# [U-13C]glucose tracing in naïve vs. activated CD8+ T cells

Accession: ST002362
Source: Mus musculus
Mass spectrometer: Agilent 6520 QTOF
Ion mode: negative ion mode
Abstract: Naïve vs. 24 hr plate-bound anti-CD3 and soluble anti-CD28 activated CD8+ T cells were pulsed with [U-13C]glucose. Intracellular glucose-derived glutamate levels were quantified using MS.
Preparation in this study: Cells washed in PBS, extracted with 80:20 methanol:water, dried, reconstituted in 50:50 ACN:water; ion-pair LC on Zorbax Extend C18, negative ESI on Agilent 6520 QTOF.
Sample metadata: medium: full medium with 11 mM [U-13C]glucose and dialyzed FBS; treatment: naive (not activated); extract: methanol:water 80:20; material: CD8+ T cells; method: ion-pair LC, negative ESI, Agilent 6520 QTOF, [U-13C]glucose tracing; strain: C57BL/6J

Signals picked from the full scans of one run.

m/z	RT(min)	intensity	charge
185.028	2.07	6.2e3	1
218.104	2.09	5.0e3	-
325.188	2.12	4.4e3	1
311.172	2.13	8.0e3	1
113.078	2.20	3.6e4	-
226.984	2.20	5.9e3	1
61.987	2.33	3.9e3	-
115.000	2.53	4.8e3	-
226.991	2.64	4.9e3	-
248.972	2.70	7.5e3	-
117.019	2.74	4.3e3	1
330.082	3.15	5.2e3	-
226.995	3.21	4.1e3	-
248.976	3.25	5.0e3	-
296.988	3.30	7.2e3	-
149.995	3.35	1.5e4	-
144.923	3.38	8.2e3	-
100.933	3.39	1.8e4	-
259.005	3.39	3.9e3	-
248.978	3.41	5.2e3	-
194.991	3.46	8.3e3	-
244.994	3.46	5.1e3	-
130.993	3.51	5.4e3	-
177.000	3.53	4.2e3	-
248.985	3.54	4.0e3	-
144.997	3.58	8.4e3	-
162.991	3.59	4.5e3	-
118.993	3.60	4.1e3	-
145.001	3.62	7.2e3	-
265.150	3.64	4.3e3	1
132.923	3.64	3.6e3	1
117.007	3.67	3.9e3	-
267.012	3.70	4.2e3	-
133.050	3.70	1.8e4	-
339.205	3.79	2.0e4	1
113.078	3.80	4.2e4	-
226.987	3.80	1.2e4	-
325.189	3.80	3.8e4	1
311.173	3.82	3.9e4	1
297.156	3.83	1.1e4	1
